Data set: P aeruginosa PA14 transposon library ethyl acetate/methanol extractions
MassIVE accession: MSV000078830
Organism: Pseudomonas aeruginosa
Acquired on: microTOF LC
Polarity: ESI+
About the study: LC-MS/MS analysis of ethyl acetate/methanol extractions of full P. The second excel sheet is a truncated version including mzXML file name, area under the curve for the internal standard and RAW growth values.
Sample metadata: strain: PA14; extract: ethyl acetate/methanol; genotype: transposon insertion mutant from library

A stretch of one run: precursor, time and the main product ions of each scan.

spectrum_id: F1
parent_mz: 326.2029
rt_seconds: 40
mz_values: [70.062, 86.098, 128.045, 161.067, 183.149, 191.092, 213.121, 214.124, 239.934, 265.044]
intensity_values: [0.138, 0.120, 0.100, 0.117, 0.109, 0.114, 1.000, 0.217, 0.103, 0.100]

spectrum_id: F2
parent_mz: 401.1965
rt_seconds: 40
mz_values: [70.061, 110.066, 116.070, 148.058, 155.084, 159.068, 185.026, 187.069, 266.031, 302.135]
intensity_values: [0.128, 0.087, 0.073, 0.140, 0.259, 0.073, 0.080, 0.080, 0.080, 1.000]

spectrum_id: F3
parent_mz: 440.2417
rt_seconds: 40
mz_values: [85.025, 147.076, 169.131, 185.095, 188.055, 195.113, 197.130, 213.089, 230.110, 244.129]
intensity_values: [0.104, 0.483, 0.145, 0.092, 0.097, 0.089, 0.092, 0.137, 0.267, 1.000]

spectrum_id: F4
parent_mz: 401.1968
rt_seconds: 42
mz_values: [69.099, 72.082, 127.088, 148.058, 155.083, 169.132, 205.086, 229.157, 262.105, 302.134]
intensity_values: [0.081, 0.187, 0.185, 0.130, 0.339, 0.123, 0.270, 0.161, 0.081, 1.000]

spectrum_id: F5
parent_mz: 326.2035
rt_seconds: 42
mz_values: [70.061, 111.064, 116.065, 213.121, 214.127, 215.127, 253.133, 254.138, 291.971, 303.035]
intensity_values: [0.076, 0.077, 0.136, 1.000, 0.102, 0.062, 0.054, 0.050, 0.064, 0.052]

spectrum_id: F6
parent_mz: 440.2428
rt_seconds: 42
mz_values: [130.051, 147.073, 169.134, 197.122, 213.088, 227.103, 230.109, 244.131, 245.133, 372.229]
intensity_values: [0.119, 0.267, 0.300, 0.123, 0.216, 0.262, 0.200, 1.000, 0.145, 0.090]

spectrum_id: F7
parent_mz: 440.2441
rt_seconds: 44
mz_values: [86.098, 136.073, 147.078, 183.054, 203.105, 205.121, 213.121, 230.115, 244.129, 301.070]
intensity_values: [0.105, 0.096, 0.405, 0.116, 0.130, 0.091, 0.127, 0.780, 1.000, 0.085]

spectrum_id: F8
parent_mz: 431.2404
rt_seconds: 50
mz_values: [70.061, 147.067, 153.064, 187.141, 199.068, 212.118, 217.119, 235.069, 300.160, 318.161]
intensity_values: [0.105, 0.085, 0.068, 0.305, 0.071, 0.088, 1.000, 0.085, 0.078, 0.081]

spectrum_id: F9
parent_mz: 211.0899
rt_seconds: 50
mz_values: [111.044, 114.091, 117.061, 129.050, 138.117, 168.066, 183.087, 185.095, 196.061, 197.067]
intensity_values: [0.128, 0.160, 0.096, 0.088, 0.116, 1.000, 0.404, 0.108, 0.624, 0.416]

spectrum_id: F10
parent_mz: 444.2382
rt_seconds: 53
mz_values: [140.071, 180.108, 184.107, 213.084, 213.155, 215.140, 216.150, 230.112, 244.130, 316.185]
intensity_values: [0.129, 0.121, 0.165, 0.193, 0.121, 0.327, 0.111, 1.000, 0.142, 0.116]

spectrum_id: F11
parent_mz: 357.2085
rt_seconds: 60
mz_values: [70.061, 86.098, 130.047, 142.018, 147.075, 148.063, 185.165, 244.128, 245.136, 268.073]
intensity_values: [0.103, 0.230, 0.147, 0.096, 0.466, 0.100, 0.093, 1.000, 0.100, 0.125]

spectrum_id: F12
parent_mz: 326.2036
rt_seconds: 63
mz_values: [86.092, 110.093, 114.885, 116.074, 190.106, 213.120, 214.123, 229.186, 235.120, 276.095]
intensity_values: [0.115, 0.097, 0.078, 0.133, 0.076, 1.000, 0.089, 0.076, 0.076, 0.081]

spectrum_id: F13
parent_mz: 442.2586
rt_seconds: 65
mz_values: [70.061, 147.078, 184.110, 185.166, 213.091, 215.138, 230.113, 231.108, 233.070, 245.125]
intensity_values: [0.179, 0.138, 0.111, 0.301, 0.279, 0.398, 1.000, 0.144, 0.160, 0.133]

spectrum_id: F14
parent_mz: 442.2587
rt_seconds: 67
mz_values: [86.092, 116.077, 133.056, 140.072, 157.096, 173.128, 213.096, 215.136, 230.112, 308.145]
intensity_values: [0.071, 0.071, 0.131, 0.071, 0.112, 0.064, 0.162, 0.079, 1.000, 0.077]

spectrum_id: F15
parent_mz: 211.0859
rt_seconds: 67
mz_values: [122.968, 156.968, 168.066, 169.071, 179.049, 182.090, 183.089, 196.067, 197.063, 211.086]
intensity_values: [0.077, 0.077, 1.000, 0.113, 0.055, 0.060, 0.299, 0.132, 0.056, 0.740]

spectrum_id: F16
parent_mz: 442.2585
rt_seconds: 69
mz_values: [86.092, 169.132, 180.048, 185.165, 212.100, 213.114, 230.114, 231.119, 233.066, 244.133]
intensity_values: [0.046, 0.092, 0.058, 0.049, 0.074, 0.103, 1.000, 0.055, 0.134, 0.124]

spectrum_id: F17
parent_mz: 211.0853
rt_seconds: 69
mz_values: [100.072, 122.940, 153.048, 154.073, 168.068, 169.071, 183.089, 196.066, 197.069, 211.085]
intensity_values: [0.080, 0.075, 0.068, 0.082, 1.000, 0.072, 0.341, 0.705, 0.295, 0.396]

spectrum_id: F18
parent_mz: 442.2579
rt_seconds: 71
mz_values: [86.096, 147.068, 188.073, 198.125, 213.090, 230.112, 233.075, 244.122, 293.924, 334.662]
intensity_values: [0.113, 0.077, 0.113, 0.083, 0.156, 1.000, 0.150, 0.085, 0.097, 0.085]

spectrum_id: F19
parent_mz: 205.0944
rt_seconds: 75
mz_values: [91.052, 115.050, 118.064, 132.079, 142.065, 143.072, 144.074, 146.060, 147.062, 170.061]
intensity_values: [0.342, 0.582, 1.000, 0.495, 0.788, 0.878, 0.812, 0.850, 0.561, 0.394]

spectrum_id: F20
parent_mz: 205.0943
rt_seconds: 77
mz_values: [115.054, 117.057, 118.065, 119.069, 132.079, 142.062, 143.072, 144.079, 146.060, 170.057]
intensity_values: [0.534, 0.328, 0.599, 0.260, 0.407, 0.268, 0.877, 0.295, 1.000, 0.260]

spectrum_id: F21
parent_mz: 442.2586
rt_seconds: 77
mz_values: [70.061, 86.095, 133.064, 185.167, 197.131, 213.088, 230.113, 231.119, 244.127, 320.051]
intensity_values: [0.074, 0.049, 0.070, 0.216, 0.053, 0.201, 1.000, 0.084, 0.242, 0.057]

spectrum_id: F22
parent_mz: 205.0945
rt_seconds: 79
mz_values: [91.052, 115.054, 117.060, 118.064, 130.065, 142.065, 143.073, 144.077, 146.059, 147.064]
intensity_values: [0.228, 0.283, 0.191, 0.721, 0.209, 0.278, 0.443, 0.334, 1.000, 0.163]

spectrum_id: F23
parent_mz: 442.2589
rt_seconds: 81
mz_values: [86.094, 115.084, 133.065, 147.079, 185.162, 188.074, 213.085, 230.113, 231.114, 244.127]
intensity_values: [0.061, 0.045, 0.050, 0.058, 0.081, 0.040, 0.116, 1.000, 0.074, 0.165]

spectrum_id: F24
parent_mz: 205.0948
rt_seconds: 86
mz_values: [115.052, 118.065, 119.065, 130.063, 132.078, 142.066, 143.073, 144.079, 146.059, 170.060]
intensity_values: [0.272, 0.854, 0.211, 0.240, 0.275, 0.388, 0.687, 0.466, 1.000, 0.222]

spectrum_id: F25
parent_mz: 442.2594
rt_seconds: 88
mz_values: [70.063, 86.095, 133.058, 173.135, 185.165, 197.131, 213.086, 230.114, 231.116, 244.125]
intensity_values: [0.093, 0.042, 0.033, 0.027, 0.054, 0.034, 0.205, 1.000, 0.107, 0.067]

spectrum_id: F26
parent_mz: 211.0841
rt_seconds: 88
mz_values: [85.083, 157.080, 168.069, 169.068, 181.073, 182.081, 183.092, 196.064, 197.072, 211.086]
intensity_values: [0.076, 0.070, 0.745, 0.112, 0.068, 0.070, 0.421, 0.404, 0.183, 1.000]

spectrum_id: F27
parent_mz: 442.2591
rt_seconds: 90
mz_values: [70.063, 86.094, 147.075, 185.167, 213.086, 230.113, 231.118, 232.122, 233.068, 244.129]
intensity_values: [0.136, 0.118, 0.069, 0.059, 0.352, 1.000, 0.070, 0.045, 0.044, 0.090]

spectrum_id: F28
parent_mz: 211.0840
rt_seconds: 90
mz_values: [137.056, 154.073, 167.060, 168.068, 169.073, 183.091, 184.099, 196.062, 197.067, 211.087]
intensity_values: [0.037, 0.037, 0.034, 0.761, 0.075, 0.136, 0.066, 0.347, 0.106, 1.000]

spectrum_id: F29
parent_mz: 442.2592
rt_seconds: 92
mz_values: [70.065, 86.094, 169.134, 185.166, 213.088, 214.081, 230.113, 232.120, 233.068, 244.127]
intensity_values: [0.062, 0.081, 0.033, 0.156, 0.288, 0.029, 1.000, 0.030, 0.055, 0.050]

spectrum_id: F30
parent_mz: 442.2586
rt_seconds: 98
mz_values: [133.059, 147.076, 185.162, 213.088, 226.119, 230.112, 231.120, 233.067, 234.070, 244.129]
intensity_values: [0.052, 0.091, 0.072, 0.247, 0.045, 1.000, 0.115, 0.243, 0.047, 0.269]

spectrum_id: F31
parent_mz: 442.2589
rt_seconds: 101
mz_values: [70.061, 147.078, 185.168, 213.089, 214.090, 227.100, 230.115, 231.117, 233.068, 244.131]
intensity_values: [0.243, 0.147, 0.106, 0.332, 0.079, 0.134, 1.000, 0.143, 0.308, 0.627]

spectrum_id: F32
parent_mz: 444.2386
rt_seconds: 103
mz_values: [70.063, 130.047, 147.079, 173.126, 213.089, 227.107, 230.115, 231.104, 233.070, 244.130]
intensity_values: [0.081, 0.132, 0.206, 0.154, 0.103, 0.136, 0.437, 0.078, 0.274, 1.000]

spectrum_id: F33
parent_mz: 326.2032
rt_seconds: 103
mz_values: [70.067, 84.040, 132.080, 177.110, 184.143, 200.041, 209.139, 213.121, 214.128, 321.993]
intensity_values: [0.090, 0.075, 0.090, 0.119, 0.136, 0.088, 0.083, 1.000, 0.095, 0.083]

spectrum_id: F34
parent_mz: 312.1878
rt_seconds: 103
mz_values: [116.071, 163.936, 197.128, 207.980, 213.123, 256.971, 258.896, 270.091, 270.185, 295.094]
intensity_values: [0.502, 0.124, 0.102, 0.120, 1.000, 0.091, 0.102, 0.116, 0.098, 0.095]

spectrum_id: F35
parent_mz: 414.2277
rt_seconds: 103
mz_values: [70.061, 86.092, 116.077, 147.076, 198.116, 213.125, 214.124, 227.102, 244.128, 261.188]
intensity_values: [0.102, 0.104, 0.126, 0.165, 0.104, 0.201, 0.104, 0.154, 1.000, 0.121]

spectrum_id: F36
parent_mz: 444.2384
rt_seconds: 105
mz_values: [86.096, 130.050, 147.077, 173.128, 201.124, 227.104, 230.113, 233.066, 244.129, 245.133]
intensity_values: [0.057, 0.102, 0.389, 0.301, 0.051, 0.135, 0.281, 0.055, 1.000, 0.171]

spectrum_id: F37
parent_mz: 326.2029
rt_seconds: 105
mz_values: [70.067, 86.095, 102.052, 116.070, 147.029, 172.044, 183.152, 192.027, 213.125, 214.125]
intensity_values: [0.144, 0.108, 0.095, 0.328, 0.089, 0.103, 0.135, 0.092, 1.000, 0.100]

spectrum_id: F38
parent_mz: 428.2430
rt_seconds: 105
mz_values: [70.062, 130.048, 147.074, 157.138, 217.112, 227.105, 244.130, 245.132, 286.140, 313.155]
intensity_values: [0.099, 0.132, 0.598, 0.090, 0.063, 0.168, 1.000, 0.135, 0.059, 0.065]

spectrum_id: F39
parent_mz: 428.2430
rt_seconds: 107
mz_values: [70.061, 86.094, 130.048, 147.077, 157.132, 217.111, 227.101, 233.072, 244.128, 245.137]
intensity_values: [0.064, 0.038, 0.073, 0.317, 0.105, 0.036, 0.110, 0.045, 1.000, 0.057]

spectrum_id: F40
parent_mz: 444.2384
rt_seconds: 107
mz_values: [86.094, 130.048, 147.076, 169.131, 173.127, 197.129, 227.106, 230.114, 244.131, 245.132]
intensity_values: [0.272, 0.144, 0.489, 0.219, 0.402, 0.231, 0.116, 0.477, 1.000, 0.170]

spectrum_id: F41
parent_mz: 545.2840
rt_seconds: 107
mz_values: [119.082, 195.077, 202.114, 213.087, 215.139, 216.143, 230.114, 231.115, 316.183, 331.163]
intensity_values: [0.293, 0.176, 0.080, 0.091, 1.000, 0.105, 0.832, 0.077, 0.181, 0.087]

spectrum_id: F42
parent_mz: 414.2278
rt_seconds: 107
mz_values: [83.055, 116.070, 147.076, 192.071, 210.062, 213.116, 214.125, 227.110, 244.129, 245.128]
intensity_values: [0.083, 0.104, 0.160, 0.089, 0.093, 0.261, 0.149, 0.118, 1.000, 0.174]

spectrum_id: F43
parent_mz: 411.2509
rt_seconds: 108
mz_values: [70.061, 72.071, 116.067, 147.074, 171.155, 213.123, 227.097, 244.128, 245.112, 300.113]
intensity_values: [0.085, 0.085, 0.093, 0.315, 0.106, 1.000, 0.091, 0.653, 0.081, 0.081]

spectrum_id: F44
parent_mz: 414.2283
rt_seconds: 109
mz_values: [70.067, 86.096, 130.050, 143.117, 147.074, 171.143, 213.122, 227.102, 244.128, 245.133]
intensity_values: [0.066, 0.110, 0.101, 0.143, 0.469, 0.066, 0.394, 0.204, 1.000, 0.140]

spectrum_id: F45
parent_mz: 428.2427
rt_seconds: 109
mz_values: [147.075, 157.130, 158.132, 183.149, 215.137, 227.104, 229.157, 244.129, 245.132, 314.173]
intensity_values: [0.219, 0.131, 0.117, 0.157, 0.125, 0.274, 0.175, 1.000, 0.198, 0.172]

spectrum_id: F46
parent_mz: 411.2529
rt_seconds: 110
mz_values: [70.063, 86.098, 127.095, 130.053, 147.074, 171.151, 213.124, 214.125, 227.103, 244.130]
intensity_values: [0.192, 0.079, 0.070, 0.083, 0.364, 0.135, 1.000, 0.164, 0.243, 0.803]

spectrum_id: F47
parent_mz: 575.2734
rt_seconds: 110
mz_values: [217.132, 226.117, 244.129, 245.127, 269.096, 314.144, 323.168, 331.166, 428.212, 429.221]
intensity_values: [1.000, 0.334, 0.284, 0.306, 0.177, 0.169, 0.185, 0.449, 0.947, 0.312]

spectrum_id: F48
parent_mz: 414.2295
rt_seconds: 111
mz_values: [70.062, 84.042, 86.093, 130.049, 143.115, 147.076, 213.123, 227.102, 244.130, 245.131]
intensity_values: [0.074, 0.038, 0.084, 0.143, 0.115, 0.407, 0.237, 0.115, 1.000, 0.075]

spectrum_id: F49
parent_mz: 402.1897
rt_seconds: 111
mz_values: [70.061, 116.063, 148.056, 159.075, 187.071, 188.073, 220.082, 282.122, 284.160, 294.153]
intensity_values: [0.083, 0.278, 0.080, 1.000, 0.527, 0.080, 0.101, 0.087, 0.137, 0.105]

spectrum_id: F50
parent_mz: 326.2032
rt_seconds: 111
mz_values: [70.060, 72.079, 86.096, 116.071, 190.035, 192.115, 213.122, 214.124, 215.131, 222.101]
intensity_values: [0.050, 0.050, 0.127, 0.050, 0.117, 0.054, 1.000, 0.130, 0.054, 0.125]

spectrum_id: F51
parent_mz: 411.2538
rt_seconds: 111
mz_values: [70.064, 72.078, 116.069, 147.078, 171.148, 174.784, 213.123, 214.127, 227.101, 244.129]
intensity_values: [0.120, 0.055, 0.075, 0.152, 0.122, 0.038, 1.000, 0.174, 0.086, 0.608]

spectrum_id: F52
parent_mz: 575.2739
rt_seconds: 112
mz_values: [120.082, 198.125, 217.132, 218.135, 226.116, 244.130, 245.126, 331.159, 428.212, 429.223]
intensity_values: [0.161, 0.126, 0.728, 0.126, 0.157, 0.156, 0.373, 0.327, 1.000, 0.147]

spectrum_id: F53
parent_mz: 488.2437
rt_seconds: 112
mz_values: [120.079, 147.075, 182.048, 217.131, 226.124, 229.156, 244.131, 245.130, 341.182, 342.183]
intensity_values: [0.588, 0.376, 0.210, 0.567, 0.155, 0.615, 0.755, 0.354, 1.000, 0.177]

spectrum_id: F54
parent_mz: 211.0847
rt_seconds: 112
mz_values: [70.061, 84.081, 154.071, 168.067, 169.070, 183.092, 189.060, 196.062, 197.065, 211.085]
intensity_values: [0.062, 0.060, 0.072, 0.706, 0.172, 0.259, 0.066, 0.267, 0.133, 1.000]

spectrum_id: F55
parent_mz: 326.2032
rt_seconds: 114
mz_values: [70.067, 86.094, 116.069, 146.030, 153.064, 183.151, 213.126, 214.117, 215.144, 229.154]
intensity_values: [0.191, 0.156, 0.214, 0.133, 0.244, 0.191, 1.000, 0.172, 0.140, 0.124]

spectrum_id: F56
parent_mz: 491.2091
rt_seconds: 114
mz_values: [171.075, 182.045, 183.149, 199.072, 229.152, 230.159, 244.128, 245.131, 263.074, 341.183]
intensity_values: [0.368, 0.938, 0.176, 0.109, 1.000, 0.150, 0.486, 0.121, 0.113, 0.200]

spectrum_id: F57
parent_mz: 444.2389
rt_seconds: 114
mz_values: [70.066, 87.052, 130.049, 147.078, 173.126, 227.104, 230.117, 231.100, 244.130, 245.118]
intensity_values: [0.106, 0.071, 0.142, 0.348, 0.343, 0.140, 0.070, 0.137, 1.000, 0.254]

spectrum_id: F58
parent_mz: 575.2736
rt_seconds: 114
mz_values: [120.082, 198.120, 217.129, 226.114, 234.100, 244.132, 245.125, 314.135, 331.157, 428.209]
intensity_values: [0.381, 0.150, 0.433, 0.417, 0.159, 0.361, 0.200, 0.162, 0.552, 1.000]

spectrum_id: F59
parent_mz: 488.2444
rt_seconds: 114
mz_values: [120.080, 147.077, 182.044, 217.132, 229.154, 230.159, 244.131, 245.131, 263.073, 341.181]
intensity_values: [0.312, 0.154, 0.297, 0.443, 1.000, 0.133, 0.869, 0.191, 0.117, 0.550]

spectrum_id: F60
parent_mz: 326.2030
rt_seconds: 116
mz_values: [70.062, 86.095, 116.070, 117.075, 172.046, 185.158, 190.036, 213.124, 214.123, 229.154]
intensity_values: [0.122, 0.207, 0.082, 0.065, 0.102, 0.144, 0.080, 1.000, 0.114, 0.176]

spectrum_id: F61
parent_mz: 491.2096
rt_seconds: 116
mz_values: [70.061, 120.082, 136.037, 171.071, 182.045, 229.155, 230.162, 244.127, 245.132, 341.178]
intensity_values: [0.147, 0.203, 0.156, 0.259, 0.316, 0.663, 0.308, 1.000, 0.169, 0.391]

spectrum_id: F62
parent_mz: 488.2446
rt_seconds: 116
mz_values: [70.061, 120.079, 147.078, 182.041, 185.052, 217.134, 229.155, 244.130, 245.126, 341.184]
intensity_values: [0.228, 0.298, 0.218, 0.318, 0.214, 0.512, 0.765, 1.000, 0.363, 0.599]

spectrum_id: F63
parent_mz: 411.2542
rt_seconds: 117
mz_values: [70.063, 116.069, 171.146, 172.152, 197.125, 199.143, 212.081, 213.124, 214.126, 215.128]
intensity_values: [0.057, 0.111, 0.101, 0.018, 0.016, 0.015, 0.013, 1.000, 0.146, 0.024]

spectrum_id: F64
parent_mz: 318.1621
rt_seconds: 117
mz_values: [70.059, 125.070, 130.070, 147.110, 181.096, 227.118, 244.164, 255.117, 300.172, 301.177]
intensity_values: [0.116, 0.127, 0.098, 0.100, 0.145, 0.256, 0.317, 0.130, 1.000, 0.142]

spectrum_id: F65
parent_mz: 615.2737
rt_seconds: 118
mz_values: [229.152, 240.133, 247.112, 248.111, 258.105, 286.142, 351.162, 368.158, 369.174, 615.273]
intensity_values: [0.261, 0.268, 1.000, 0.210, 0.120, 0.143, 0.186, 0.137, 0.206, 0.246]

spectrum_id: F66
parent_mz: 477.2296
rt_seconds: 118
mz_values: [70.060, 86.092, 150.054, 151.063, 157.098, 168.064, 214.052, 217.108, 229.154, 378.125]
intensity_values: [0.069, 0.063, 0.169, 0.249, 0.297, 0.096, 0.311, 0.066, 1.000, 0.062]

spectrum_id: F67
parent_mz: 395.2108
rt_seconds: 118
mz_values: [110.069, 155.092, 171.072, 176.081, 181.102, 217.118, 225.135, 249.098, 266.124, 345.168]
intensity_values: [0.430, 1.000, 0.150, 0.150, 0.197, 0.438, 0.157, 0.543, 0.743, 0.152]

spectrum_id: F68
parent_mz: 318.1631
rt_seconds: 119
mz_values: [125.071, 147.112, 153.103, 181.096, 217.132, 227.119, 244.164, 255.112, 300.171, 301.175]
intensity_values: [0.214, 0.210, 0.345, 0.221, 0.223, 0.575, 0.364, 0.247, 1.000, 0.299]

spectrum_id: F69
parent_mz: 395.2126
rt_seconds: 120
mz_values: [110.071, 155.094, 217.118, 221.104, 249.099, 266.124, 267.124, 300.143, 328.149, 363.178]
intensity_values: [0.614, 0.496, 0.431, 0.190, 0.250, 1.000, 0.150, 0.114, 0.117, 0.168]

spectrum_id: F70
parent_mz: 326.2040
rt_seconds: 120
mz_values: [70.063, 86.092, 116.070, 183.149, 185.166, 190.034, 213.123, 214.126, 215.136, 229.152]
intensity_values: [0.151, 0.164, 0.117, 0.126, 0.081, 0.036, 1.000, 0.068, 0.053, 0.069]

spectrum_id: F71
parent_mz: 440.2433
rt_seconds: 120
mz_values: [171.079, 183.153, 184.114, 196.063, 211.144, 212.103, 213.090, 229.153, 310.138, 327.165]
intensity_values: [0.183, 0.346, 0.285, 0.373, 0.177, 1.000, 0.434, 0.414, 0.179, 0.508]

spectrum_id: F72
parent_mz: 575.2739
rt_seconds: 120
mz_values: [70.062, 116.071, 120.078, 217.136, 226.117, 245.130, 323.187, 331.159, 428.215, 429.203]
intensity_values: [0.256, 0.169, 0.158, 0.473, 0.126, 0.655, 0.176, 0.338, 1.000, 0.204]

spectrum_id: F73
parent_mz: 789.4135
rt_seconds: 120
mz_values: [155.093, 217.119, 249.098, 266.122, 267.135, 314.173, 476.257, 477.257, 524.311, 789.415]
intensity_values: [0.234, 0.144, 0.134, 0.396, 0.103, 1.000, 0.455, 0.149, 0.128, 0.198]

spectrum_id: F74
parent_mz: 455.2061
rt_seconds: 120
mz_values: [167.082, 169.129, 195.069, 209.094, 211.143, 213.089, 215.140, 216.145, 245.113, 338.130]
intensity_values: [0.081, 0.135, 0.125, 0.077, 0.113, 0.117, 1.000, 0.173, 0.239, 0.090]

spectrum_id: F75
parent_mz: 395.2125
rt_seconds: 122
mz_values: [86.093, 110.071, 130.051, 155.091, 217.119, 220.119, 221.100, 249.099, 266.126, 363.177]
intensity_values: [0.337, 1.000, 0.182, 0.671, 0.480, 0.164, 0.264, 0.730, 0.843, 0.172]

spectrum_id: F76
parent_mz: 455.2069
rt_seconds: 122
mz_values: [167.080, 170.139, 181.095, 195.073, 197.129, 215.141, 216.145, 230.116, 241.082, 245.111]
intensity_values: [0.069, 0.048, 0.101, 0.110, 0.064, 1.000, 0.101, 0.053, 0.058, 0.057]

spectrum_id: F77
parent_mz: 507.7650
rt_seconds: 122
mz_values: [155.093, 191.081, 217.119, 246.124, 266.121, 314.171, 345.164, 363.178, 473.230, 474.214]
intensity_values: [0.264, 0.265, 1.000, 0.268, 0.271, 0.780, 0.215, 0.314, 0.273, 0.420]

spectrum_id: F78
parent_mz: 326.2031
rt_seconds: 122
mz_values: [70.064, 86.098, 116.069, 183.149, 184.154, 185.167, 211.147, 213.126, 229.153, 293.200]
intensity_values: [0.331, 0.125, 0.393, 1.000, 0.146, 0.156, 0.124, 0.334, 0.413, 0.124]

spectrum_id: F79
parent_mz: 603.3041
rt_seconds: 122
mz_values: [136.076, 147.074, 169.133, 197.130, 227.104, 233.132, 244.131, 245.131, 261.126, 407.191]
intensity_values: [0.065, 0.107, 0.146, 0.180, 0.054, 0.089, 1.000, 0.094, 0.057, 0.092]

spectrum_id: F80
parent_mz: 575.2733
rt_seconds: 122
mz_values: [120.081, 217.132, 226.123, 229.152, 230.116, 231.115, 244.130, 245.127, 331.167, 428.213]
intensity_values: [0.385, 0.972, 0.293, 0.273, 0.459, 0.345, 0.365, 0.767, 0.667, 1.000]

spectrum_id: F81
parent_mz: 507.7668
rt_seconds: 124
mz_values: [110.071, 155.092, 217.119, 237.116, 266.124, 314.173, 345.164, 346.153, 363.179, 474.210]
intensity_values: [0.228, 0.290, 1.000, 0.302, 0.353, 0.717, 0.281, 0.304, 0.448, 0.377]

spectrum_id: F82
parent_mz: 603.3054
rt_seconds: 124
mz_values: [147.075, 169.133, 197.129, 233.128, 244.131, 245.131, 261.122, 360.189, 407.193, 504.243]
intensity_values: [0.137, 0.139, 0.156, 0.072, 1.000, 0.088, 0.051, 0.047, 0.067, 0.053]

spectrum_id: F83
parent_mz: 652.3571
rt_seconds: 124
mz_values: [208.109, 211.145, 217.118, 276.172, 314.173, 315.179, 321.189, 322.178, 339.203, 634.356]
intensity_values: [0.115, 0.076, 0.224, 0.091, 1.000, 0.127, 0.081, 0.116, 0.199, 0.102]

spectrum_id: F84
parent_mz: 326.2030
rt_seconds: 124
mz_values: [70.064, 86.093, 181.102, 183.153, 208.105, 213.126, 214.121, 215.140, 229.155, 276.169]
intensity_values: [0.458, 0.404, 0.318, 0.633, 0.332, 0.378, 0.321, 0.421, 1.000, 0.350]

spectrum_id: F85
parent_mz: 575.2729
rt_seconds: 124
mz_values: [215.134, 217.133, 226.113, 244.131, 245.131, 313.156, 331.161, 341.178, 428.212, 429.217]
intensity_values: [0.312, 1.000, 0.247, 0.238, 0.537, 0.216, 0.482, 0.208, 0.920, 0.301]

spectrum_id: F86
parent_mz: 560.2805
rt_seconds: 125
mz_values: [140.069, 185.092, 199.106, 203.102, 217.120, 218.118, 231.097, 232.099, 245.114, 360.196]
intensity_values: [0.047, 0.061, 0.062, 0.308, 1.000, 0.050, 0.526, 0.079, 0.060, 0.049]

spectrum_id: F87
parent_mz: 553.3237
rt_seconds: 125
mz_values: [70.062, 147.075, 169.136, 183.148, 211.144, 212.102, 227.102, 244.130, 245.132, 327.173]
intensity_values: [0.048, 0.165, 0.053, 0.090, 0.339, 0.063, 0.051, 1.000, 0.090, 0.053]

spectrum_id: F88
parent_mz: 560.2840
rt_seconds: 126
mz_values: [140.071, 199.106, 203.102, 204.108, 217.119, 218.122, 231.098, 232.099, 245.117, 330.203]
intensity_values: [0.042, 0.034, 0.400, 0.039, 1.000, 0.094, 0.665, 0.080, 0.037, 0.050]

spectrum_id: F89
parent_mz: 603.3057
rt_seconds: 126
mz_values: [147.074, 169.133, 197.127, 233.127, 244.131, 245.132, 261.125, 360.189, 407.193, 603.312]
intensity_values: [0.086, 0.110, 0.150, 0.094, 1.000, 0.085, 0.094, 0.084, 0.113, 0.086]

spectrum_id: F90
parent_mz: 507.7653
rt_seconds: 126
mz_values: [208.107, 213.125, 217.121, 218.121, 266.128, 314.174, 315.178, 346.155, 363.179, 474.206]
intensity_values: [0.565, 0.293, 1.000, 0.310, 0.310, 0.434, 0.323, 0.475, 0.347, 0.391]

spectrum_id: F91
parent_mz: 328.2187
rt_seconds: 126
mz_values: [70.063, 169.134, 208.111, 211.148, 212.146, 213.123, 215.137, 229.154, 230.157, 276.171]
intensity_values: [0.129, 0.115, 0.056, 0.069, 0.063, 0.105, 0.156, 1.000, 0.170, 0.066]

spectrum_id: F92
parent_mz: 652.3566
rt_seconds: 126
mz_values: [181.093, 208.110, 209.095, 217.121, 276.165, 314.170, 315.176, 322.178, 339.205, 634.352]
intensity_values: [0.133, 0.186, 0.077, 0.295, 0.070, 1.000, 0.255, 0.118, 0.129, 0.183]

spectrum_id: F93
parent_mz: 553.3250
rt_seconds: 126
mz_values: [70.059, 147.075, 183.149, 201.123, 211.144, 212.106, 229.153, 244.130, 245.131, 327.164]
intensity_values: [0.044, 0.125, 0.135, 0.040, 0.176, 0.102, 0.043, 1.000, 0.089, 0.096]

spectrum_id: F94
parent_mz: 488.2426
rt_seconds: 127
mz_values: [116.071, 120.080, 130.044, 147.076, 217.134, 226.124, 244.130, 245.127, 341.180, 342.182]
intensity_values: [0.147, 0.199, 0.105, 0.197, 0.851, 0.117, 1.000, 0.312, 0.544, 0.161]

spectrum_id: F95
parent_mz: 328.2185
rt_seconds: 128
mz_values: [70.063, 86.094, 116.070, 183.151, 185.158, 215.138, 216.145, 229.157, 230.158, 322.173]
intensity_values: [0.203, 0.238, 0.138, 0.261, 0.124, 1.000, 0.302, 0.729, 0.236, 0.113]

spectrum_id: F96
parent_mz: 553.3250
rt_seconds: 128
mz_values: [130.051, 147.075, 183.149, 211.143, 212.107, 227.104, 244.130, 245.132, 292.201, 310.209]
intensity_values: [0.036, 0.135, 0.175, 0.299, 0.034, 0.084, 1.000, 0.104, 0.038, 0.063]

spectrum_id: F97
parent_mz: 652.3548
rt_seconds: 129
mz_values: [181.093, 208.106, 209.092, 217.117, 314.172, 315.172, 339.202, 427.252, 436.251, 634.364]
intensity_values: [0.074, 0.114, 0.081, 0.246, 1.000, 0.070, 0.120, 0.126, 0.079, 0.068]

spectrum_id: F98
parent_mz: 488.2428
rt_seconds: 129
mz_values: [120.081, 148.059, 215.146, 217.131, 233.130, 243.135, 244.128, 245.116, 341.178, 342.180]
intensity_values: [0.433, 0.139, 0.243, 0.793, 0.224, 0.334, 1.000, 0.918, 0.582, 0.159]

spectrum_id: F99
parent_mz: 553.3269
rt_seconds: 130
mz_values: [70.063, 147.076, 169.133, 183.149, 211.144, 227.103, 244.131, 245.132, 310.214, 343.197]
intensity_values: [0.023, 0.109, 0.034, 0.117, 0.233, 0.042, 1.000, 0.075, 0.037, 0.023]

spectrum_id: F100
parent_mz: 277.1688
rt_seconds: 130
mz_values: [70.062, 84.042, 86.095, 130.049, 147.072, 169.131, 183.148, 184.150, 211.144, 227.100]
intensity_values: [0.544, 0.318, 0.299, 0.263, 0.327, 0.473, 1.000, 0.239, 0.863, 0.303]
